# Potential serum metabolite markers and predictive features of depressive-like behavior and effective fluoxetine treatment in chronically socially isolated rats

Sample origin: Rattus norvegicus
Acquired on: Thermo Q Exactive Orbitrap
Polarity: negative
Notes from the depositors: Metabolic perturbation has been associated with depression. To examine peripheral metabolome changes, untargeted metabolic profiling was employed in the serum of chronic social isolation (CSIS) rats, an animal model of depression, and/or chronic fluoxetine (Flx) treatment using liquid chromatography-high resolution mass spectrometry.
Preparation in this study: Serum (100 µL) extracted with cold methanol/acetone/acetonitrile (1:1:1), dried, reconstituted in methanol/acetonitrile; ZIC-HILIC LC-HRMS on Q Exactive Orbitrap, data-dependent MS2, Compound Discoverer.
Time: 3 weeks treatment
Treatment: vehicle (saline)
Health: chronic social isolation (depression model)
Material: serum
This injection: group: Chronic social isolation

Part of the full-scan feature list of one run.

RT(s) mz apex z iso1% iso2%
1300 269.0253 1.1e4 - - -
1300 170.9452 8.9e3 - - -
1304 126.9372 4.2e5 - - -
1304 101.0254 2.2e5 - - -
1304 71.0139 9.1e4 - - -
1304 354.9570 7.5e3 - - -
1307 89.0335 5.4e4 - - -
1307 187.0427 4.4e4 - - -
1307 89.0485 2.8e4 - - -
1307 164.8919 1.5e4 - - -
1307 119.0264 7.8e3 - - -
1310 187.1347 8.5e3 - - -
1313 118.9054 2.4e5 - - -
1313 116.9084 2.4e5 - - -
1313 89.0029 7.6e4 - - -
1313 130.9312 5.1e4 - - -
1313 159.8704 2.7e4 - - -
1313 186.0463 1.4e4 - - -
1313 166.9250 7.1e3 - - -
1317 75.0090 3.1e5 - - -
1320 91.0293 2.5e5 - - -
1320 140.0112 7.5e3 - - -
1323 89.0484 3.9e4 - - -
1330 101.0254 2.1e5 - - -
1330 89.0166 4.1e4 - - -
1330 89.0330 3.8e4 - - -
1333 129.0207 3.0e4 - - -
1333 258.9367 9.6e3 - - -
1333 112.0054 7.8e3 - - -
1336 196.9225 2.3e4 - - -
1336 192.9456 1.6e4 - - -
1336 260.9163 1.6e4 - - -
1336 338.8580 1.2e4 - - -
1336 150.9171 1.1e4 - - -
1336 224.0415 9.7e3 - - -
1336 160.9400 8.9e3 - - -
1336 74.0249 7.5e3 - - -
1336 340.8578 7.0e3 - - -
1340 192.9294 3.9e5 1 5 39
1340 75.0090 3.2e5 - - -
1340 146.9245 1.9e5 - - -
1340 90.9341 8.5e4 - - -
1340 148.9198 7.2e4 - - -
1340 190.9504 4.0e4 - - -
1340 92.9297 2.8e4 - - -
1340 102.9345 2.2e4 - - -
1340 148.9400 2.1e4 - - -
1340 206.9450 1.6e4 - - -
1340 234.9759 1.3e4 - - -
1340 236.9553 1.3e4 - - -
1340 89.9264 1.2e4 - - -
1340 336.8798 1.0e4 - - -
1340 150.9354 8.9e3 - - -
1340 180.9216 8.6e3 - - -
1340 136.8957 7.8e3 - - -
1340 198.9220 7.8e3 - - -
1340 262.9115 7.1e3 - - -
1340 127.0048 6.9e3 - - -
1343 89.0341 5.3e4 - - -
1343 302.9631 1.1e4 - - -
1343 207.9402 7.1e3 - - -
1346 89.0078 1.7e4 - - -
1350 89.0475 7.1e4 - - -
1350 135.0771 2.1e4 - - -
1353 112.9829 1.0e4 - - -
1359 120.9025 6.9e4 - - -
1359 180.9246 8.8e3 - - -
1359 118.0173 7.8e3 - - -
1359 114.0257 7.8e3 - - -
1359 153.0316 7.3e3 - - -
1363 75.0090 3.4e5 - - -
1363 117.0571 1.1e5 - - -
1363 71.0139 8.4e4 1 7 -
1363 90.0196 3.4e4 - - -
1363 193.9272 2.4e4 - - -
1363 157.0879 1.4e4 - - -
1363 149.9378 8.8e3 - - -
1363 122.0342 8.6e3 - - -
1363 186.9237 7.8e3 - - -
1363 103.9520 7.6e3 - - -
1363 110.0010 7.6e3 - - -
1366 216.8945 6.6e4 - - -
1366 89.0043 2.7e4 - - -
1366 268.9519 1.2e4 - - -
1366 95.0257 1.1e4 - - -
1366 130.9848 8.0e3 - - -
1366 163.8738 7.3e3 - - -
1369 178.9212 3.1e5 1 3 38
1369 232.9756 4.7e4 - - -
1369 176.9259 2.5e4 - - -
1369 193.8777 1.7e4 - - -
1373 126.9371 3.5e5 - - -
1373 188.9499 2.5e5 1 4 -
1373 188.9339 1.9e5 1 5 12
1373 144.9605 1.7e5 1 4 -
1373 241.9164 6.5e4 - - -
1373 334.8794 6.4e4 1 11 -
1373 89.0481 5.1e4 - - -
1373 191.9294 4.3e4 - - -
1373 234.9549 4.3e4 - - -
1373 240.9112 3.8e4 - - -
1373 147.9402 2.5e4 - - -
1373 190.9201 2.3e4 - - -
1373 122.8955 2.3e4 - - -
1373 129.9608 2.2e4 - - -
1373 256.9367 2.1e4 - - -
1373 174.8658 1.4e4 - - -
1373 224.9263 1.4e4 - - -
1373 143.9106 1.4e4 - - -
1373 123.9032 1.4e4 - - -
1373 116.9658 1.2e4 - - -
1373 146.9337 1.1e4 - - -
1373 102.0289 1.1e4 - - -
1373 195.8951 1.0e4 - - -
1373 186.8984 1.0e4 - - -
1373 201.9274 1.0e4 - - -
1373 87.9260 9.4e3 - - -
1373 265.1479 9.2e3 - - -
1373 330.8067 8.5e3 - - -
1373 220.8965 7.5e3 - - -
1373 256.9552 7.3e3 - - -
1373 155.8981 7.1e3 - - -
1376 102.9498 3.2e5 1 4 -
1376 126.8823 1.7e5 - - -
1376 170.8718 1.3e5 - - -
1376 336.8587 1.3e5 1 9 -
1376 214.8807 5.7e4 - - -
1376 89.0340 4.0e4 - - -
1376 386.8412 3.5e4 - - -
1376 136.9110 2.8e4 - - -
1376 243.9131 2.2e4 - - -
1376 332.9000 2.0e4 - - -
1376 404.8460 1.6e4 - - -
1376 408.8227 1.2e4 - - -
1376 92.9208 1.1e4 - - -
1376 112.0166 1.1e4 - - -
1376 251.9449 1.1e4 - - -
1376 168.8764 1.0e4 - - -
1376 212.8818 9.4e3 - - -
1376 252.8089 8.9e3 - - -
1376 394.8902 8.2e3 - - -
1376 149.8883 7.1e3 - - -
1376 100.9059 7.0e3 - - -
1379 129.0570 4.2e5 - - -
1379 197.8904 1.2e5 - - -
1379 172.8686 8.9e4 - - -
1379 180.9005 8.1e4 - - -
1379 144.9444 8.0e4 - - -
1379 123.9476 7.8e4 - - -
1379 204.9446 7.6e4 - - -
1379 89.0017 4.4e4 - - -
1379 207.9191 4.3e4 - - -
1379 141.9136 3.8e4 - - -
1379 224.9091 3.1e4 - - -
1379 103.9212 2.5e4 - - -
1379 100.9545 2.5e4 - - -
1379 153.9010 2.5e4 - - -
1379 324.8505 2.2e4 - - -
1379 340.8356 2.2e4 - - -
1379 182.8973 2.0e4 - - -
1379 334.8635 1.9e4 - - -
1379 470.8538 1.8e4 - - -
1379 186.9546 1.8e4 - - -
1379 216.8774 1.8e4 - - -
1379 130.8763 1.7e4 - - -
1379 480.8094 1.7e4 - - -
1379 106.9448 1.4e4 - - -
1379 308.8633 1.3e4 - - -
1379 278.9808 1.3e4 - - -
1379 482.7888 1.2e4 - - -
1379 430.8669 1.2e4 - - -
1379 142.9651 1.1e4 - - -
1379 332.8842 1.1e4 - - -
1379 218.8916 1.0e4 - - -
1379 295.9709 9.6e3 - - -
1379 138.9081 9.0e3 - - -
1379 163.9299 8.4e3 - - -
1379 254.8057 8.1e3 - - -
1379 202.9494 8.0e3 - - -
1379 350.8743 7.2e3 - - -
1382 128.8793 1.1e5 - - -
1382 258.9156 6.1e4 - - -
1382 160.9553 3.8e4 - - -
1382 199.8875 3.2e4 - - -
1382 205.9398 2.7e4 - - -
1382 190.9382 2.5e4 - - -
1382 402.8667 2.5e4 - - -
1382 190.9208 2.1e4 - - -
1382 125.8743 2.0e4 - - -
1382 98.9079 1.8e4 - - -
1382 320.8862 1.8e4 - - -
1382 104.9291 1.6e4 - - -
1382 302.9420 1.5e4 - - -
1382 326.9032 1.3e4 - - -
1382 124.8869 1.3e4 - - -
1382 105.9371 1.1e4 - - -
1382 87.9261 1.1e4 - - -
1382 472.8332 1.1e4 - - -
1382 127.8714 1.1e4 - - -
1382 89.0091 9.9e3 - - -
1382 239.9008 9.1e3 - - -
1382 376.8120 8.6e3 - - -
1382 179.9213 7.5e3 - - -
1386 268.9349 1.4e4 - - -
1386 248.8872 1.0e4 - - -
1386 124.8927 8.6e3 - - -
1389 86.0253 8.1e3 - - -
1392 73.0296 1.8e4 - - -
1392 161.0273 9.5e3 - - -
1392 87.9261 7.5e3 - - -
1396 214.8977 9.4e4 - - -
1396 237.9036 8.1e3 - - -
1396 119.0264 7.9e3 - - -
1396 212.9024 7.3e3 - - -
1399 89.0349 5.7e4 - - -
1399 89.0483 5.0e4 - - -
1399 89.0156 4.9e4 - - -
1399 187.1348 7.7e3 - - -
1399 87.0207 6.9e3 - - -
1402 89.0028 7.2e4 - - -
1402 162.0206 8.2e3 - - -
1406 346.9681 1.2e4 - - -
1406 68.9957 9.4e3 - - -
1409 89.0335 4.2e4 - - -
1415 89.0024 6.8e4 - - -
1415 82.9464 2.0e4 - - -
1415 77.0157 1.0e4 - - -
1419 89.0225 2.6e5 - - -
1419 91.0292 2.4e5 - - -
1419 101.0254 1.9e5 - - -
1419 89.0473 6.7e4 - - -
1419 122.8996 1.0e4 - - -
1419 245.8747 8.3e3 - - -
1422 129.0570 4.3e5 - - -
1422 126.9372 4.2e5 - - -
1422 118.9054 2.6e5 - - -
1422 116.9085 2.5e5 - - -
1422 115.0414 1.0e5 - - -
1422 117.0571 1.0e5 - - -
1422 120.9025 8.0e4 - - -
1422 324.9238 1.8e4 - - -
1422 171.1036 1.5e4 - - -
1422 169.0879 9.1e3 - - -
1422 215.0103 7.9e3 - - -
1422 286.9698 7.2e3 - - -
1425 201.0387 9.3e4 - - -
1425 198.0237 5.8e4 - - -
1425 122.0342 8.7e3 - - -
1425 238.9320 7.0e3 - - -
1432 132.8691 4.4e5 - - -
1432 86.0002 1.3e5 - - -
1432 71.0139 9.9e4 - - -
1432 89.0424 1.4e4 - - -
1432 161.0273 1.0e4 - - -
1432 159.9802 8.2e3 - - -
1432 125.0369 7.3e3 - - -
1432 85.0299 7.1e3 - - -
1435 89.0476 7.0e4 - - -
1439 116.9084 2.5e5 - - -
1439 263.0083 8.4e3 - - -
1439 332.9791 8.2e3 - - -
1442 185.0827 8.2e3 - - -
1445 89.0074 1.9e4 - - -
1445 163.0411 7.6e3 - - -
1448 89.0159 4.8e4 - - -
1448 136.8733 2.0e4 - - -
1448 77.0155 1.3e4 - - -
1448 243.9679 7.8e3 - - -
1448 201.8491 7.0e3 - - -
1452 170.8342 3.6e5 1 5 44
1452 168.8372 2.2e5 - - -
1452 101.0254 2.0e5 - - -
1452 86.0002 1.4e5 - - -
1452 92.0076 7.0e4 - - -
1452 89.0337 4.6e4 - - -
1452 224.8888 3.7e4 - - -
1452 186.9153 3.1e4 - - -
1452 188.9124 2.8e4 - - -
1452 176.8270 2.6e4 - - -
1452 180.8630 2.1e4 - - -
1452 226.8865 1.8e4 - - -
1452 134.8765 1.7e4 - - -
1452 154.9339 1.5e4 - - -
1452 178.8658 1.3e4 - - -
1452 104.0365 8.5e3 - - -
1452 190.9504 7.8e3 - - -
1455 92.9755 5.5e4 - - -
1455 222.8916 2.5e4 - - -
1455 198.9233 2.1e4 - - -
1455 193.8401 1.7e4 - - -
1455 191.8433 1.7e4 - - -
1455 300.9627 1.4e4 - - -
1458 118.9054 2.3e5 - - -
1458 197.8527 2.8e4 - - -
1458 199.8503 1.4e4 - - -
1458 200.9203 1.1e4 - - -
1458 368.9500 1.1e4 - - -
1458 190.9108 9.4e3 - - -
1462 129.0570 4.3e5 - - -
1462 91.0293 2.3e5 - - -
1462 174.8297 6.2e4 - - -
1462 195.8558 1.8e4 - - -
1462 156.9306 1.1e4 - - -
1462 89.0506 8.3e3 - - -
1465 89.0028 6.5e4 - - -
1468 238.9499 7.0e3 - - -
1472 75.0090 3.2e5 - - -
1472 229.9526 1.3e4 - - -
1472 138.0291 8.0e3 - - -
1475 101.0254 1.7e5 - - -
1481 134.8662 3.5e5 - - -
1481 235.9263 2.1e5 - - -
1481 362.8751 2.7e4 - - -
1481 233.9305 1.6e4 - - -
1481 127.8714 1.5e4 - - -
1481 186.9346 1.1e4 - - -
1481 123.9032 8.1e3 - - -
1485 112.9911 1.1e4 - - -
1488 75.0091 2.9e5 - - -
1488 185.8461 4.3e4 - - -
1488 386.8412 8.4e3 - - -
1491 85.0299 7.7e3 - - -
1495 178.8441 7.0e3 - - -
1498 126.9372 3.9e5 - - -
1498 116.9085 2.3e5 - - -
1498 118.9054 2.2e5 - - -
1498 189.9323 1.1e5 - - -
1498 183.8490 7.4e4 - - -
1498 145.9428 4.4e4 - - -
1498 248.9605 1.7e4 - - -
1498 316.9476 1.2e4 - - -
1498 187.0087 9.1e3 - - -
1498 187.8431 7.8e3 - - -
1498 303.2327 7.4e3 - - -
1501 86.0002 1.5e5 - - -
1501 89.0475 6.7e4 - - -
1501 187.9530 1.1e4 - - -
1501 143.9635 1.0e4 - - -
1501 89.0398 1.0e4 - - -
1504 101.9529 7.4e3 - - -
1508 77.0157 1.4e4 - - -
1508 112.0054 9.3e3 - - -
1511 75.0091 3.1e5 - - -
1511 89.0498 1.2e4 - - -
1511 136.0527 9.5e3 - - -
1511 233.9579 9.0e3 - - -
1514 89.0108 1.2e4 - - -
1514 119.0264 7.7e3 - - -
1514 188.9127 7.4e3 - - -
1518 129.0571 3.6e5 - - -
1518 115.0414 8.3e4 - - -
1521 122.0342 7.6e3 - - -
1524 126.9374 2.9e5 - - -
1524 77.0155 8.3e3 - - -
1528 89.0345 4.0e4 - - -
1531 89.0475 6.2e4 - - -
1531 89.0019 4.8e4 - - -
1531 89.0156 3.8e4 - - -
1534 180.9245 8.1e3 - - -
1544 89.0352 4.4e4 - - -
1547 75.0090 2.9e5 - - -
1547 138.0320 3.1e4 - - -
1547 186.8984 9.0e3 - - -
1551 360.9738 7.4e3 - - -
1554 89.0159 4.9e4 - - -
1554 160.8357 8.5e3 - - -
1554 162.8469 7.5e3 - - -
1557 129.0570 3.3e5 - - -
1557 126.9372 3.2e5 - - -
1557 86.0002 2.1e5 - - -
1557 99.9266 7.8e3 - - -
1561 118.9054 1.6e5 - - -
1561 101.0254 1.4e5 - - -
1561 137.0255 6.4e4 - - -
1561 292.9865 1.4e4 - - -
1561 202.0421 8.4e3 - - -
1564 73.9707 6.4e4 - - -
1564 89.0340 4.9e4 - - -
1564 221.0127 1.8e4 - - -
1564 172.9586 1.3e4 - - -
1564 235.9538 1.3e4 - - -
1564 208.9350 1.2e4 - - -
1564 77.0157 1.1e4 - - -
1564 112.0529 7.3e3 - - -
1564 214.9711 7.3e3 - - -
1567 75.0090 2.7e5 - - -
1567 187.0427 5.7e4 - - -
1567 186.0463 1.5e4 - - -
1570 337.0126 1.0e4 - - -
1570 148.9712 7.4e3 - - -
1574 132.8691 2.6e5 - - -
1574 83.0255 7.9e4 - - -
1574 154.9484 6.9e3 - - -
1577 89.0348 4.0e4 - - -
1577 89.0427 1.0e4 - - -
1580 129.0571 2.8e5 - - -
1580 162.8469 9.1e3 - - -
1584 137.0256 5.2e4 - - -
1584 148.9810 1.9e4 - - -
1587 101.0254 1.5e5 - - -
